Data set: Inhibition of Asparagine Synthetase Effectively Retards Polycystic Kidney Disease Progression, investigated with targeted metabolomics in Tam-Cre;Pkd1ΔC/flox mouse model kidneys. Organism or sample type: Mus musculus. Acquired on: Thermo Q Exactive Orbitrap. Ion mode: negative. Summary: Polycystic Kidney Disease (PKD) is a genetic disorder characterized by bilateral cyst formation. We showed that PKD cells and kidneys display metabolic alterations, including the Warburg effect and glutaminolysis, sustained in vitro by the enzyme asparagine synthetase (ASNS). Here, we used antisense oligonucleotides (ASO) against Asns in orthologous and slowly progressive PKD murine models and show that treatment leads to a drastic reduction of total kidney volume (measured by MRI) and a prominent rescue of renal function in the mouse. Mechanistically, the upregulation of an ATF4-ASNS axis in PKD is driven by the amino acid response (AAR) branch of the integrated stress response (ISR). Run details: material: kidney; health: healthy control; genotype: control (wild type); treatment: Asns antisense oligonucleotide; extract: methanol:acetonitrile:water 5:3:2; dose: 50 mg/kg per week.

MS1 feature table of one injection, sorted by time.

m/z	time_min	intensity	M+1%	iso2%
66.010	2.48	7.7e4	-	-
419.347	2.48	6.6e4	-	-
793.502	2.49	5.8e5	-	-
823.550	2.49	5.0e5	61	-
129.019	2.49	1.2e5	-	-
221.082	2.49	7.5e4	-	-
327.254	2.50	2.4e5	-	-
313.239	2.50	5.6e4	-	-
217.108	2.50	5.3e4	-	-
476.278	2.50	2.5e5	32	-
461.291	2.50	1.7e5	-	-
375.277	2.50	9.9e4	-	-
526.294	2.50	6.8e4	-	-
820.521	2.50	6.2e4	-	-
161.046	2.50	5.5e4	-	-
794.506	2.51	2.8e5	40	-
389.287	2.51	2.2e5	-	-
871.534	2.51	2.8e5	45	-
867.540	2.51	1.1e5	-	-
902.522	2.51	6.2e4	-	-
207.106	2.51	6.1e4	-	-
331.140	2.51	6.1e4	-	-
569.328	2.51	5.7e4	-	-
790.560	2.51	5.6e4	-	-
419.320	2.51	5.3e4	-	-
631.513	2.51	1.9e5	62	-
99.020	2.51	6.8e4	-	-
759.566	2.51	6.1e4	-	-
124.007	2.51	5.4e4	-	-
222.125	2.52	5.4e4	-	-
581.497	2.52	2.2e5	45	-
712.492	2.52	1.7e5	70	-
761.496	2.52	1.5e5	-	-
273.134	2.52	1.1e5	-	-
164.021	2.52	1.0e5	-	-
588.342	2.52	1.0e5	-	-
827.564	2.52	9.8e4	-	-
585.363	2.52	7.6e4	-	-
203.056	2.52	7.3e4	-	-
571.349	2.52	7.0e4	-	-
842.583	2.52	6.8e4	-	-
779.590	2.52	6.1e4	-	-
85.030	2.52	5.5e4	-	-
437.291	2.53	2.2e5	-	-
165.041	2.53	2.2e5	-	-
100.934	2.53	2.0e5	-	-
240.059	2.53	1.1e5	-	-
497.093	2.53	8.4e4	-	-
99.009	2.53	6.6e4	-	-
789.527	2.53	4.1e5	-	-
106.041	2.53	2.9e5	-	-
223.028	2.53	2.5e5	-	-
397.332	2.53	8.8e4	-	-
243.124	2.53	7.8e4	-	-
99.045	2.53	7.8e4	-	-
600.204	2.53	7.2e4	-	-
521.397	2.53	6.2e4	-	-
169.087	2.53	5.9e4	-	-
389.325	2.54	5.3e5	-	-
593.373	2.54	4.9e5	-	-
389.335	2.54	1.6e5	-	-
361.259	2.54	1.2e5	-	-
217.854	2.54	7.2e4	-	-
538.388	2.54	7.1e4	-	-
431.320	2.54	6.0e4	-	-
417.305	2.54	6.0e4	-	-
627.539	2.54	1.3e5	-	-
339.327	2.54	6.1e4	-	-
854.591	2.54	5.9e4	-	-
383.317	2.55	1.0e5	-	-
151.040	2.55	8.3e4	-	-
330.292	2.55	8.2e4	-	-
840.533	2.55	7.9e4	-	-
126.936	2.55	7.6e4	-	-
261.985	2.55	6.1e4	-	-
125.900	2.55	5.5e4	-	-
535.413	2.55	3.3e5	-	-
687.579	2.55	1.2e5	55	-
114.020	2.55	1.1e5	-	-
867.594	2.55	8.8e4	-	-
285.083	2.55	8.4e4	-	-
309.174	2.55	8.3e4	-	-
563.249	2.55	7.2e4	-	-
614.563	2.55	6.4e4	-	-
339.290	2.56	4.9e5	22	-
821.534	2.56	2.1e5	-	-
443.302	2.56	1.6e5	-	-
788.545	2.56	1.2e5	-	-
612.386	2.56	1.0e5	-	-
221.082	2.56	9.1e4	-	-
501.398	2.56	6.9e4	-	-
447.351	2.56	5.4e4	-	-
80.917	2.56	5.6e5	-	-
187.098	2.56	2.1e5	-	-
594.375	2.56	2.1e5	-	-
299.259	2.56	1.8e5	-	-
742.539	2.56	1.5e5	-	-
375.277	2.56	1.2e5	-	-
459.351	2.56	1.2e5	-	-
718.482	2.56	1.1e5	-	-
